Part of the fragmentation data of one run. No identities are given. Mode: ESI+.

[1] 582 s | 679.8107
81.030 [2084] 108.086 [2098] 117.092 [2476] 175.132 [2910] 247.827 [2434] 267.178 [2335] 389.253 [3035] 409.268 [2615] 438.288 [3833] 495.333 [2112] 676.784 [6572] 677.120 [10000] 677.450 [6211] 677.789 [2603]

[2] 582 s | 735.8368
117.090 [854] 179.118 [411] 244.164 [505] 322.206 [489] 389.253 [458] 583.393 [474] 665.451 [466] 705.482 [427] 732.001 [512] 732.160 [1948] 732.498 [800] 733.035 [450] 733.996 [668] 735.834 [10000]

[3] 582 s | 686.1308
117.091 [1539] 166.127 [1469] 175.133 [1417] 195.148 [1224] 233.176 [988] 244.168 [1137] 563.379 [1425] 679.463 [1128] 680.470 [1321] 682.464 [2090] 682.803 [1417] 683.119 [953] 683.481 [2177] 686.132 [10000]

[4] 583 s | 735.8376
115.077 [338] 117.089 [664] 175.132 [464] 215.144 [388] 273.182 [395] 274.182 [401] 331.217 [345] 487.321 [451] 716.162 [376] 716.484 [533] 716.785 [388] 731.832 [558] 732.168 [508] 735.835 [10000]

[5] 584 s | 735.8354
99.081 [484] 117.089 [545] 166.129 [236] 175.136 [455] 233.176 [257] 621.420 [274] 731.826 [493] 732.163 [389] 732.497 [464] 733.021 [245] 733.489 [239] 733.854 [455] 734.185 [461] 735.835 [10000]

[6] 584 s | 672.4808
99.080 [6348] 115.073 [5479] 117.090 [8052] 137.106 [9087] 175.130 [8340] 215.148 [10000] 233.178 [5684] 244.169 [8218] 389.256 [4358] 505.331 [5435] 668.795 [9629] 668.977 [4150] 669.129 [5728] 669.462 [5146]

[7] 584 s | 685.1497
115.077 [5410] 117.092 [7852] 137.108 [4517] 175.132 [5342] 215.149 [7920] 233.175 [10000] 244.168 [4517] 305.872 [4373] 505.331 [4373] 679.460 [5771] 682.130 [9570] 682.463 [9570] 682.802 [5952] 683.535 [4336]

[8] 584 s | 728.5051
157.107 [2399] 175.131 [5889] 259.172 [1993] 331.209 [2399] 388.248 [2399] 505.328 [2336] 627.418 [2649] 725.134 [2368] 725.485 [6387] 725.815 [7104] 726.163 [3738] 726.494 [10000] 726.823 [1993] 728.506 [5918]

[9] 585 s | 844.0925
244.164 [242] 686.793 [378] 765.200 [255] 814.569 [986] 815.046 [246] 815.088 [386] 815.573 [620] 840.089 [314] 840.578 [527] 841.112 [769] 841.609 [484] 842.133 [293] 842.582 [1117] 844.092 [10000]

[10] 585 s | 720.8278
99.080 [1081] 108.086 [1194] 117.092 [2472] 244.168 [913] 371.236 [1095] 389.251 [955] 496.326 [856] 701.486 [1966] 702.145 [1432] 716.820 [3538] 717.156 [10000] 717.494 [3470] 718.506 [1713] 720.825 [9044]

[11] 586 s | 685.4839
99.079 [4108] 137.106 [4239] 186.122 [4703] 233.177 [5960] 305.872 [4171] 447.298 [7288] 496.333 [4603] 505.337 [6657] 621.419 [5496] 679.465 [5662] 682.133 [4239] 682.461 [10000] 682.810 [5234] 683.135 [4770]

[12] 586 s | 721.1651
115.074 [740] 117.091 [660] 175.136 [981] 667.448 [642] 667.781 [758] 679.464 [687] 701.471 [714] 701.809 [812] 702.145 [865] 717.143 [767] 717.491 [1231] 718.476 [1302] 719.511 [1160] 721.159 [10000]

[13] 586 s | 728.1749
101.092 [4612] 117.090 [5049] 291.219 [5630] 467.306 [5195] 482.311 [6069] 686.799 [6650] 724.484 [3933] 724.807 [5049] 725.501 [10000] 725.553 [4902] 725.833 [4514] 726.146 [7378] 726.486 [5532] 726.518 [5146]

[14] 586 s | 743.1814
87.042 [1455] 99.080 [1538] 117.092 [2224] 417.264 [1538] 466.305 [1522] 627.415 [1505] 686.805 [10000] 687.133 [6489] 687.462 [5283] 687.807 [4314] 740.167 [1805] 740.492 [2959] 740.832 [2725] 741.167 [2959]

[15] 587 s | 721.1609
81.032 [707] 99.082 [619] 108.086 [592] 117.091 [734] 233.175 [1282] 447.293 [592] 679.463 [592] 701.474 [1671] 701.816 [636] 717.154 [848] 717.487 [1803] 718.719 [584] 719.497 [1211] 721.160 [10000]

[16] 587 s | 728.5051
99.081 [4133] 117.088 [6089] 175.134 [3320] 395.255 [3101] 409.267 [2510] 482.314 [3838] 496.317 [3247] 511.340 [3284] 560.361 [3101] 598.385 [3062] 725.476 [5869] 725.817 [4539] 726.152 [10000] 726.507 [5166]

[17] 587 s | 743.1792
99.079 [2157] 108.085 [1455] 117.090 [1572] 311.201 [1823] 447.293 [1790] 482.306 [1755] 686.804 [10000] 687.134 [9014] 687.474 [5400] 687.806 [3496] 740.504 [3059] 740.825 [2040] 741.160 [2307] 741.513 [1605]

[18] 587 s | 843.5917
115.074 [61] 117.092 [62] 330.246 [73] 784.525 [234] 784.866 [100] 814.563 [99] 815.071 [108] 815.566 [75] 839.615 [65] 840.318 [90] 840.859 [109] 841.113 [609] 841.614 [514] 843.590 [10000]

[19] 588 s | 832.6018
115.112 [4128] 173.153 [3867] 185.133 [3115] 214.155 [4280] 231.195 [1830] 243.177 [3684] 272.199 [2092] 272.700 [1371] 828.224 [1600] 828.559 [10000] 828.894 [8208] 829.080 [2615] 829.228 [4478] 829.560 [2329]

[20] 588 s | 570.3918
148.972 [462] 173.155 [647] 197.116 [462] 243.184 [478] 267.036 [478] 329.351 [478] 379.753 [524] 447.299 [447] 503.310 [509] 519.164 [509] 528.902 [802] 567.328 [493] 568.538 [478] 570.391 [10000]

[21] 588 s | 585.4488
80.953 [253] 157.106 [262] 217.103 [291] 231.198 [338] 319.202 [338] 333.171 [281] 413.980 [347] 529.401 [412] 530.385 [272] 568.379 [272] 582.399 [450] 582.446 [262] 583.742 [328] 585.449 [10000]

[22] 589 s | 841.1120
173.153 [2896] 214.157 [3826] 563.361 [2965] 621.421 [2379] 784.204 [2758] 784.538 [6967] 785.208 [3379] 837.556 [2482] 837.585 [2723] 837.888 [3999] 838.234 [2516] 838.578 [4309] 839.565 [3379] 841.112 [10000]

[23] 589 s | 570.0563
125.129 [363] 155.067 [341] 170.963 [306] 174.068 [409] 265.264 [306] 305.209 [443] 369.279 [318] 495.841 [341] 503.352 [318] 511.845 [341] 567.373 [363] 568.021 [386] 568.378 [375] 570.058 [10000]

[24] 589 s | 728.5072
81.031 [6182] 115.078 [4529] 233.168 [4434] 380.255 [4387] 389.261 [5093] 409.270 [4150] 447.300 [5234] 473.320 [4763] 482.314 [5049] 511.836 [4058] 725.483 [4387] 725.813 [10000] 726.145 [6226] 726.511 [8442]

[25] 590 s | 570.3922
99.078 [225] 186.125 [213] 234.188 [274] 247.049 [231] 305.874 [219] 437.772 [286] 476.534 [231] 513.418 [231] 529.548 [250] 568.355 [231] 568.383 [244] 568.631 [311] 568.866 [317] 570.392 [10000]

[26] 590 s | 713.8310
117.093 [3621] 380.250 [2937] 431.287 [2612] 438.287 [3293] 447.294 [3472] 467.312 [2671] 505.338 [2612] 611.901 [2642] 687.472 [4006] 710.499 [3650] 710.808 [6382] 711.140 [10000] 711.480 [6973] 711.814 [4927]

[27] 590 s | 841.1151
301.218 [1503] 784.204 [3127] 784.536 [3645] 784.873 [2833] 785.526 [1123] 815.079 [1036] 837.220 [1918] 837.572 [1761] 837.895 [2920] 838.559 [3300] 838.639 [1330] 838.852 [1296] 838.902 [1192] 841.112 [10000]

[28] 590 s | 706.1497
108.086 [670] 157.122 [1050] 215.153 [732] 234.837 [829] 273.187 [856] 686.799 [1438] 687.137 [2533] 687.474 [865] 702.147 [2929] 702.478 [5646] 702.803 [1597] 702.984 [750] 703.151 [1924] 706.149 [10000]

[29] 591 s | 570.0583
155.093 [148] 185.141 [148] 211.030 [156] 254.189 [164] 272.192 [140] 286.196 [140] 315.674 [132] 325.170 [132] 330.242 [156] 468.418 [140] 505.329 [216] 563.908 [168] 568.526 [148] 570.057 [10000]

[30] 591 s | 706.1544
108.087 [632] 117.090 [1121] 175.136 [873] 447.293 [430] 686.805 [743] 687.131 [638] 687.467 [1140] 702.152 [1876] 702.480 [4607] 702.815 [2886] 703.159 [528] 703.487 [638] 703.825 [710] 706.146 [10000]

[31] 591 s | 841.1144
115.112 [1375] 173.151 [1587] 214.157 [1232] 331.211 [1218] 784.207 [1246] 784.531 [2493] 784.893 [2111] 836.865 [977] 837.565 [1345] 837.913 [1105] 838.242 [1077] 838.544 [1345] 838.626 [1063] 841.116 [10000]

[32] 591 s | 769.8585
115.078 [579] 143.106 [665] 208.135 [570] 482.311 [503] 720.811 [494] 750.181 [902] 750.500 [665] 765.520 [1253] 765.854 [3465] 766.189 [1794] 767.179 [551] 767.511 [959] 768.212 [807] 769.855 [10000]

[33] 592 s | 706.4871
99.082 [656] 108.086 [841] 117.089 [1399] 137.102 [551] 175.133 [1062] 215.148 [557] 233.176 [917] 686.804 [638] 687.133 [574] 702.822 [2169] 703.140 [609] 704.163 [934] 704.807 [545] 706.482 [10000]

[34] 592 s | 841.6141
115.109 [1614] 173.154 [2861] 330.238 [2375] 601.430 [1065] 784.199 [4490] 784.536 [3667] 784.870 [2267] 785.191 [1096] 837.892 [1218] 838.570 [943] 838.631 [928] 839.123 [1324] 839.557 [2404] 841.612 [10000]

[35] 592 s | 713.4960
99.080 [5063] 175.134 [4868] 247.831 [5034] 267.180 [4053] 320.879 [3792] 325.216 [4216] 402.260 [3367] 525.348 [3792] 687.144 [4084] 687.466 [3594] 710.807 [6274] 711.150 [5557] 711.472 [10000] 711.810 [3889]

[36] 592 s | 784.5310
99.079 [439] 157.127 [391] 215.148 [307] 321.192 [289] 697.493 [307] 721.159 [331] 780.192 [541] 780.538 [608] 781.522 [536] 782.028 [355] 782.197 [385] 782.547 [1420] 782.885 [680] 784.532 [10000]

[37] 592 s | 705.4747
99.081 [857] 117.091 [1327] 166.125 [801] 293.874 [779] 686.801 [990] 687.138 [2205] 701.473 [3779] 701.811 [10000] 702.148 [8521] 702.484 [5532] 702.816 [3435] 703.148 [1293] 703.495 [779] 705.475 [6797]

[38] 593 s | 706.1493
99.079 [763] 108.086 [500] 117.092 [494] 166.127 [399] 195.148 [417] 679.456 [334] 686.808 [381] 687.132 [379] 702.151 [606] 702.484 [1118] 702.811 [491] 703.148 [393] 704.498 [414] 706.148 [10000]

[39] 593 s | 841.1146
115.111 [1030] 173.152 [1511] 231.198 [961] 243.177 [2595] 301.225 [1305] 784.196 [1882] 784.530 [3860] 784.868 [2515] 833.106 [975] 837.889 [1250] 838.221 [1030] 839.074 [1003] 839.570 [1168] 841.117 [10000]

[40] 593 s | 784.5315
117.092 [690] 175.129 [370] 446.291 [387] 721.490 [276] 764.853 [359] 780.526 [619] 781.217 [519] 781.362 [276] 781.528 [376] 782.542 [696] 782.632 [398] 782.880 [635] 783.023 [420] 784.535 [10000]

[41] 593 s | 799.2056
101.094 [273] 115.076 [273] 179.118 [284] 233.172 [392] 497.320 [301] 754.825 [284] 795.243 [273] 795.535 [790] 796.051 [307] 796.549 [313] 797.216 [313] 797.296 [336] 797.561 [603] 799.209 [10000]

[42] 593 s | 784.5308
101.097 [241] 157.120 [374] 175.133 [368] 730.493 [237] 735.837 [401] 780.535 [414] 780.861 [321] 781.020 [221] 781.544 [304] 782.545 [1104] 782.601 [308] 782.881 [1250] 783.024 [321] 784.529 [10000]

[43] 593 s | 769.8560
81.030 [334] 87.044 [422] 117.089 [375] 157.123 [540] 402.756 [352] 721.151 [375] 750.847 [434] 765.162 [446] 765.858 [1120] 766.532 [487] 767.518 [551] 767.868 [927] 768.212 [1115] 769.859 [10000]

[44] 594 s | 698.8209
117.090 [1868] 175.133 [1193] 186.125 [1315] 233.174 [1426] 247.156 [1171] 247.831 [1757] 267.176 [1536] 380.242 [1304] 409.269 [1215] 680.460 [1293] 696.130 [7578] 696.471 [10000] 696.808 [5601] 697.139 [2155]

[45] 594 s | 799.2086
117.090 [885] 273.176 [297] 591.359 [311] 687.147 [291] 744.831 [446] 745.177 [412] 795.201 [608] 795.533 [737] 796.034 [460] 796.730 [311] 797.048 [419] 797.219 [845] 797.566 [649] 799.209 [10000]

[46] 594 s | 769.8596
99.079 [318] 175.133 [378] 186.125 [502] 233.175 [335] 711.809 [296] 720.836 [266] 765.525 [318] 765.862 [541] 766.168 [580] 766.519 [275] 767.528 [665] 768.019 [283] 768.205 [1129] 769.856 [10000]

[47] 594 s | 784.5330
99.083 [403] 117.090 [511] 233.170 [364] 293.204 [277] 526.332 [283] 613.390 [294] 687.134 [408] 769.943 [288] 781.023 [316] 781.558 [419] 781.617 [321] 782.524 [1328] 782.880 [598] 784.532 [10000]

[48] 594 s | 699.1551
117.090 [2036] 157.122 [2362] 175.133 [2006] 233.176 [2496] 291.212 [1858] 438.285 [1842] 467.305 [2556] 496.326 [2913] 563.376 [2258] 696.133 [8364] 696.469 [10000] 696.803 [9746] 697.135 [4041] 697.486 [2527]

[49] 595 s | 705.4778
108.086 [836] 117.091 [1823] 175.133 [959] 195.149 [771] 195.803 [836] 438.288 [780] 621.420 [1278] 687.136 [846] 701.466 [1344] 701.807 [4530] 702.150 [5114] 702.491 [1711] 702.800 [780] 705.477 [10000]

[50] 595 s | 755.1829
108.084 [1147] 137.107 [971] 388.235 [927] 735.819 [1338] 736.169 [1618] 751.189 [3367] 751.504 [2544] 751.851 [2515] 753.001 [1500] 753.180 [1236] 753.254 [1721] 753.517 [2575] 753.585 [956] 755.182 [10000]

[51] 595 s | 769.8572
101.097 [254] 117.090 [550] 175.136 [344] 313.195 [352] 402.254 [288] 750.184 [352] 765.516 [318] 765.858 [277] 766.191 [318] 766.530 [299] 767.520 [348] 767.868 [479] 768.207 [815] 769.856 [10000]

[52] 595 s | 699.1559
99.079 [2571] 233.174 [2649] 247.828 [2725] 267.175 [2457] 380.248 [3647] 387.230 [2438] 438.287 [2859] 696.130 [7964] 696.471 [10000] 696.806 [9097] 696.991 [1996] 697.129 [5278] 697.469 [3013] 697.568 [2035]

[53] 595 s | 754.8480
350.715 [726] 696.467 [737] 706.157 [703] 735.497 [1552] 735.832 [1552] 736.172 [703] 750.844 [7244] 751.179 [7433] 751.513 [2790] 751.847 [714] 752.177 [1105] 753.018 [1686] 753.264 [993] 754.848 [10000]

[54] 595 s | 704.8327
99.080 [1837] 117.092 [1555] 157.125 [1260] 166.124 [1364] 175.136 [1215] 447.293 [1600] 563.375 [1407] 687.134 [2103] 687.472 [1659] 701.472 [10000] 701.810 [8994] 702.145 [6133] 702.475 [3394] 702.818 [1333]

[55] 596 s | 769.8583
99.079 [290] 117.090 [539] 215.147 [218] 233.173 [259] 721.146 [259] 765.857 [420] 766.202 [242] 766.507 [242] 767.185 [406] 767.496 [266] 767.529 [406] 767.860 [341] 768.207 [471] 769.856 [10000]

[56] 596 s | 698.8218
117.093 [1533] 244.168 [1997] 267.178 [1947] 389.252 [1420] 438.294 [1733] 438.795 [1633] 447.296 [1595] 467.307 [1482] 505.336 [1671] 695.497 [1809] 696.132 [6221] 696.470 [10000] 696.801 [5327] 697.137 [4246]

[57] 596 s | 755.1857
215.153 [743] 701.826 [814] 735.504 [727] 735.831 [656] 736.164 [854] 751.177 [1881] 751.515 [1028] 752.185 [672] 753.030 [569] 753.168 [743] 753.259 [672] 753.528 [1581] 753.624 [553] 755.182 [10000]

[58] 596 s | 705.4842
108.085 [915] 117.091 [2571] 166.128 [1066] 233.176 [820] 389.252 [835] 447.293 [1392] 505.336 [931] 525.357 [835] 679.457 [1082] 701.478 [971] 701.813 [2331] 702.142 [2021] 702.498 [1074] 705.476 [10000]

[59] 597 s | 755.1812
117.091 [895] 273.188 [377] 313.200 [386] 735.831 [880] 736.166 [645] 747.859 [430] 751.178 [1657] 751.527 [469] 752.514 [440] 753.023 [396] 753.186 [933] 753.272 [352] 753.523 [2194] 755.180 [10000]

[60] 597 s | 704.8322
99.082 [4216] 117.092 [6865] 247.831 [3535] 267.176 [4258] 621.416 [3413] 687.141 [3655] 701.129 [3413] 701.479 [9517] 701.604 [4216] 701.813 [7993] 702.151 [10000] 702.491 [5103] 702.821 [3855] 704.834 [5342]

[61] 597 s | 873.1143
309.284 [679] 813.550 [647] 813.871 [743] 818.232 [573] 818.878 [551] 843.590 [2333] 844.096 [2449] 844.602 [881] 870.114 [870] 870.571 [626] 870.649 [1093] 871.134 [520] 871.597 [1527] 873.116 [10000]

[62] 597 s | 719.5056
87.043 [4375] 99.080 [3855] 117.091 [6562] 197.118 [3855] 247.830 [4949] 339.891 [4114] 438.798 [3958] 713.831 [3750] 716.153 [4844] 716.491 [10000] 716.832 [5781] 716.980 [6509] 717.497 [6147] 719.514 [6821]

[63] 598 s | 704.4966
117.090 [3945] 233.175 [3901] 244.170 [2937] 267.179 [2937] 302.207 [2937] 380.247 [3005] 505.338 [2578] 679.453 [3992] 701.477 [9438] 701.808 [10000] 702.151 [4126] 702.478 [7129] 702.816 [2915] 704.499 [6997]

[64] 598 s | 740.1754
117.091 [1539] 380.748 [978] 686.806 [1079] 720.829 [1310] 721.150 [1497] 735.493 [1323] 736.166 [8403] 736.503 [9253] 736.839 [3064] 736.992 [1395] 737.179 [1382] 737.502 [2502] 738.503 [6074] 740.176 [10000]

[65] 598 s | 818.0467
309.279 [2790] 515.339 [1038] 720.828 [1181] 721.152 [1038] 769.558 [1079] 813.885 [7635] 814.220 [7374] 814.562 [10000] 814.890 [3157] 815.078 [2688] 815.569 [1120] 815.895 [1079] 816.545 [1487] 818.049 [8412]

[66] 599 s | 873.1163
217.105 [351] 813.536 [401] 818.574 [436] 839.564 [363] 843.595 [610] 844.087 [668] 844.592 [467] 869.600 [405] 870.121 [336] 870.642 [729] 871.087 [421] 871.128 [305] 871.588 [1080] 873.114 [10000]

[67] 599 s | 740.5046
101.093 [1664] 117.092 [1433] 175.132 [1811] 686.800 [1811] 687.140 [1549] 720.823 [2257] 721.159 [1335] 721.488 [1811] 736.510 [5237] 736.827 [1416] 737.169 [1416] 738.496 [5567] 739.003 [5419] 740.512 [10000]

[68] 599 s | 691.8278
99.079 [3364] 108.086 [3130] 117.089 [6636] 166.127 [10000] 215.143 [4580] 291.222 [3411] 652.436 [3457] 687.811 [3364] 688.454 [4392] 688.790 [3130] 688.963 [4207] 689.202 [7988] 689.449 [3645] 689.707 [3130]

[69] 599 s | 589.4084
123.040 [699] 155.104 [499] 175.072 [549] 233.814 [599] 243.177 [599] 253.153 [582] 348.200 [549] 352.709 [549] 358.249 [665] 380.240 [516] 454.289 [566] 587.410 [1281] 587.545 [566] 589.404 [10000]

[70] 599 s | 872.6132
217.101 [163] 813.886 [254] 814.205 [187] 818.217 [335] 818.542 [180] 818.887 [168] 843.600 [187] 844.089 [316] 868.581 [180] 869.620 [271] 870.137 [444] 870.640 [560] 871.076 [247] 872.612 [10000]

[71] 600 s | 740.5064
175.134 [828] 438.295 [667] 445.280 [1068] 447.281 [721] 496.326 [761] 720.825 [2176] 721.159 [1215] 721.501 [934] 736.187 [961] 736.510 [2884] 736.841 [2884] 738.499 [8340] 739.000 [5100] 740.503 [10000]

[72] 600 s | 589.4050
166.125 [401] 173.078 [527] 203.101 [389] 243.189 [515] 272.197 [367] 309.143 [378] 368.234 [367] 545.665 [470] 551.400 [550] 570.388 [504] 587.320 [470] 587.401 [974] 587.445 [630] 589.407 [10000]

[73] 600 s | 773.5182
117.090 [210] 720.826 [706] 721.152 [289] 769.523 [6646] 769.782 [243] 769.856 [10000] 770.045 [376] 770.191 [6528] 770.524 [4224] 770.860 [1777] 771.199 [698] 771.524 [277] 773.518 [1741]

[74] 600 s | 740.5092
108.083 [448] 117.092 [402] 157.125 [482] 686.799 [402] 720.823 [1050] 721.499 [442] 736.507 [1923] 736.839 [1721] 737.172 [953] 737.499 [677] 738.502 [3994] 738.853 [602] 739.002 [3477] 740.507 [10000]

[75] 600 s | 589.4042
101.101 [512] 172.107 [398] 196.142 [455] 242.127 [612] 281.168 [412] 545.011 [455] 572.526 [455] 582.612 [740] 584.940 [427] 586.041 [640] 586.419 [498] 587.438 [484] 587.548 [683] 589.403 [10000]

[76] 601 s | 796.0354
309.283 [1166] 706.145 [1305] 721.169 [1146] 740.168 [1305] 740.517 [3123] 792.196 [1383] 792.534 [1284] 793.033 [1265] 793.532 [3813] 793.577 [2312] 793.862 [4902] 794.201 [1305] 794.520 [1779] 796.032 [10000]

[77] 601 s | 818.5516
97.062 [602] 173.150 [695] 309.282 [810] 651.680 [555] 738.492 [717] 796.561 [544] 814.547 [2743] 814.871 [613] 814.910 [613] 815.070 [995] 815.565 [1100] 816.566 [1261] 816.910 [995] 818.551 [10000]

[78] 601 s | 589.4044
115.111 [183] 217.105 [159] 243.176 [152] 244.165 [155] 305.207 [198] 328.363 [159] 347.271 [155] 420.724 [167] 528.221 [159] 580.436 [179] 587.346 [155] 587.405 [249] 587.550 [408] 589.405 [10000]

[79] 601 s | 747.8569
99.080 [4624] 101.094 [2192] 117.090 [4143] 309.273 [3047] 438.283 [2329] 496.835 [2261] 549.369 [2261] 598.395 [2192] 605.399 [2637] 686.451 [3425] 744.825 [6509] 745.160 [10000] 745.499 [4795] 745.828 [3115]

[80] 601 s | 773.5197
720.826 [315] 721.156 [742] 721.493 [453] 769.520 [5518] 769.858 [10000] 770.051 [208] 770.191 [7593] 770.375 [219] 770.525 [3542] 770.861 [2003] 771.193 [488] 771.531 [315] 772.002 [211] 773.522 [2036]

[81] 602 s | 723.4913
383.142 [544] 439.202 [707] 495.268 [674] 551.331 [789] 607.389 [652] 663.456 [1750] 664.462 [735] 685.436 [8408] 686.441 [2571] 687.440 [524] 720.824 [7676] 721.160 [10000] 721.492 [7070] 721.829 [2766]

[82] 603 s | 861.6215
115.109 [2651] 173.153 [10000] 214.156 [6470] 231.197 [2676] 243.175 [2554] 272.201 [3503] 429.284 [1558] 803.884 [2578] 804.211 [2871] 857.592 [2019] 857.909 [1582] 858.119 [1509] 858.573 [3333] 860.077 [1703]

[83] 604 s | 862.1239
115.113 [7500] 117.091 [2333] 173.156 [7500] 185.133 [6201] 214.154 [10000] 243.177 [9932] 272.203 [3767] 330.241 [3066] 429.281 [2367] 774.019 [2534] 803.547 [3467] 803.867 [3000] 804.218 [3066] 859.063 [3967]

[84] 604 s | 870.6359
115.110 [2532] 173.154 [2694] 214.159 [1623] 813.880 [1689] 845.087 [1656] 848.251 [3149] 866.223 [1656] 866.913 [2694] 867.263 [4123] 867.583 [4837] 867.915 [1689] 868.152 [2013] 868.595 [3149] 870.638 [10000]

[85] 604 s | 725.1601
439.206 [712] 495.265 [869] 551.326 [898] 607.387 [712] 663.453 [1368] 664.454 [768] 685.435 [10000] 686.437 [3738] 687.441 [724] 721.160 [1766] 721.494 [3459] 721.828 [2042] 722.169 [473] 725.157 [2164]

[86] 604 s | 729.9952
115.075 [231] 685.436 [10000] 686.440 [7285] 687.441 [2147] 688.444 [281] 706.146 [345] 706.488 [483] 706.819 [488] 726.163 [1484] 726.504 [588] 726.812 [264] 727.510 [367] 728.006 [394] 730.001 [695]

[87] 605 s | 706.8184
99.080 [141] 117.088 [187] 331.217 [180] 389.248 [153] 438.290 [201] 447.290 [202] 505.332 [175] 525.856 [155] 563.379 [148] 704.505 [417] 704.830 [522] 705.020 [218] 705.171 [150] 706.818 [10000]

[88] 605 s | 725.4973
439.202 [380] 495.265 [1163] 551.326 [971] 607.391 [708] 663.454 [1219] 664.460 [465] 685.437 [10000] 686.441 [3955] 687.441 [888] 706.152 [506] 721.494 [1002] 721.826 [1414] 722.158 [771] 725.495 [2496]

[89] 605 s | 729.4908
309.282 [344] 467.306 [261] 685.436 [10000] 686.439 [6406] 687.440 [1450] 688.438 [307] 706.490 [357] 725.497 [880] 725.830 [2131] 726.162 [1533] 726.500 [1282] 726.836 [488] 727.516 [440] 729.491 [1415]

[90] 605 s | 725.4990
439.206 [448] 495.271 [638] 551.330 [521] 607.398 [446] 663.456 [1420] 664.459 [678] 685.435 [10000] 686.441 [3875] 687.448 [922] 706.148 [425] 721.494 [1478] 721.825 [1257] 722.160 [977] 725.495 [3857]

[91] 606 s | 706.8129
99.080 [298] 186.125 [171] 267.178 [198] 286.855 [177] 389.249 [194] 447.292 [156] 505.331 [181] 563.380 [243] 663.446 [181] 704.497 [645] 704.824 [360] 705.003 [189] 705.164 [179] 706.818 [10000]
